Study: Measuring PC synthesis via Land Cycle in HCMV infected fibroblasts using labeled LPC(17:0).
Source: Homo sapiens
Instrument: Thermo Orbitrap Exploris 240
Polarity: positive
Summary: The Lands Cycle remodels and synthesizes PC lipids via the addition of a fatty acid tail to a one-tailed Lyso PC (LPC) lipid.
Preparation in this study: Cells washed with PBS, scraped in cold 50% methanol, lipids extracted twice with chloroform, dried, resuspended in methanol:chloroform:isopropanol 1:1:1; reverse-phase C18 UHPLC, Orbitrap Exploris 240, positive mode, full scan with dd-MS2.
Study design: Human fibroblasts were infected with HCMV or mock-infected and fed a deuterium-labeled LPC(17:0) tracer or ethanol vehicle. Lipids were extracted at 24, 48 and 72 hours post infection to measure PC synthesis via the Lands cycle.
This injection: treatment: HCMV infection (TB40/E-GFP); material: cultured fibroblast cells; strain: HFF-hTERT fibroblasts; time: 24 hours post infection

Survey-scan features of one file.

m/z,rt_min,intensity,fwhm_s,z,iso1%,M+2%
964.713,5.17,1.5e5,5,1,49,-
286.301,5.17,1.3e5,5,-,-,-
265.253,5.17,1.2e5,15,-,-,-
556.276,5.18,1.6e5,7,1,27,-
680.449,5.20,2.9e5,9,1,38,-
920.686,5.20,1.6e5,4,1,60,-
469.361,5.20,1.3e5,5,2,73,-
814.074,5.20,8.6e4,3,-,-,-
684.396,5.20,7.6e4,10,1,39,-
752.506,5.20,6.2e4,6,-,-,-
702.470,5.21,1.2e5,13,1,43,-
447.348,5.21,1.1e5,7,2,36,-
533.718,5.21,8.5e4,3,3,122,-
343.169,5.21,7.8e4,11,1,36,-
598.489,5.22,2.3e5,6,1,34,-
876.661,5.22,1.9e5,4,1,46,-
791.559,5.22,1.6e5,5,2,83,-
682.465,5.22,7.9e4,8,-,-,-
769.546,5.24,2.7e5,4,2,78,-
519.043,5.24,9.9e4,4,3,67,-
548.426,5.24,6.8e4,6,2,79,-
832.635,5.25,1.9e5,5,1,51,-
374.290,5.25,1.8e5,7,1,29,-
293.179,5.25,8.2e4,7,-,-,-
663.442,5.25,7.9e4,7,-,-,-
299.196,5.25,6.6e4,7,-,-,-
361.166,5.25,5.8e4,7,-,-,-
747.533,5.26,4.3e5,3,2,85,-
704.486,5.26,3.5e5,12,1,40,12
554.462,5.26,2.2e5,5,1,28,-
489.692,5.26,1.2e5,6,3,106,-
504.367,5.26,8.8e4,6,3,87,-
340.394,5.26,7.9e4,7,-,-,-
425.335,5.26,6.0e4,4,-,-,-
652.418,5.26,5.7e4,5,-,-,-
788.608,5.28,2.1e5,5,1,39,-
270.279,5.28,1.8e5,12,1,23,-
706.465,5.29,2.0e5,7,1,38,-
372.347,5.29,5.8e4,28,-,-,-
391.342,5.31,3.2e5,7,1,21,-
475.016,5.31,1.0e5,5,3,71,-
533.280,5.31,9.8e4,6,1,37,-
379.282,5.31,8.6e4,7,-,-,-
357.300,5.31,6.6e4,7,-,-,-
744.582,5.32,1.7e5,5,1,54,-
577.447,5.32,1.6e5,5,2,64,-
510.436,5.32,1.4e5,6,1,30,-
258.270,5.32,1.2e5,5,-,-,-
460.341,5.32,1.1e5,4,3,95,-
408.368,5.32,7.0e4,9,-,-,-
678.470,5.33,5.2e5,11,1,41,13
696.480,5.33,3.7e5,7,1,31,10
664.455,5.33,2.4e5,13,1,39,-
714.470,5.33,1.8e5,8,1,40,-
286.301,5.33,1.4e5,18,-,-,-
439.320,5.33,1.3e5,7,-,-,-
1136.859,5.33,5.7e4,6,-,-,-
700.556,5.35,1.6e5,4,1,39,-
399.366,5.35,8.1e4,24,-,-,-
487.447,5.36,5.0e5,6,1,30,-
628.194,5.36,3.0e5,4,1,37,26
466.410,5.36,1.1e5,5,-,-,-
445.400,5.36,9.3e4,12,-,-,-
622.515,5.36,9.0e4,7,1,42,-
466.329,5.36,6.9e4,7,-,-,-
283.263,5.36,6.2e4,22,-,-,-
430.364,5.36,5.8e4,6,-,-,-
606.468,5.37,2.4e5,4,2,67,-
408.308,5.37,1.0e5,5,-,-,-
570.292,5.37,7.1e4,10,-,-,-
355.284,5.37,6.5e4,4,-,-,-
607.443,5.39,1.2e5,2,-,-,-
1212.876,5.39,1.2e5,3,-,-,-
656.530,5.39,1.1e5,4,1,40,-
606.942,5.39,9.6e4,4,-,-,-
367.282,5.39,8.2e4,8,-,-,-
740.485,5.40,1.2e5,9,-,-,-
327.289,5.40,7.3e4,7,-,-,-
422.384,5.40,6.3e4,5,-,-,-
398.363,5.42,2.8e5,24,-,-,-
722.496,5.42,2.7e5,7,1,44,-
419.237,5.42,2.0e5,5,1,29,-
584.929,5.42,1.6e5,4,2,113,-
1168.850,5.42,1.6e5,3,1,89,-
690.470,5.42,1.4e5,8,1,45,-
439.339,5.42,1.4e5,6,1,43,25
511.283,5.42,9.9e4,4,-,-,-
369.351,5.42,7.5e4,4,-,-,-
417.357,5.42,6.5e4,4,-,-,-
562.915,5.43,2.7e5,4,2,53,-
328.321,5.43,1.7e5,6,1,28,-
612.504,5.43,7.6e4,4,-,-,-
420.345,5.43,7.0e4,18,-,-,-
635.489,5.44,2.9e5,5,2,71,-
455.334,5.44,2.9e5,6,1,30,-
1124.823,5.44,2.3e5,4,1,63,26
702.470,5.44,1.1e5,9,1,55,-
450.379,5.44,5.9e4,3,-,-,-
415.342,5.46,1.2e5,6,-,-,-
741.489,5.46,6.7e4,9,-,-,-
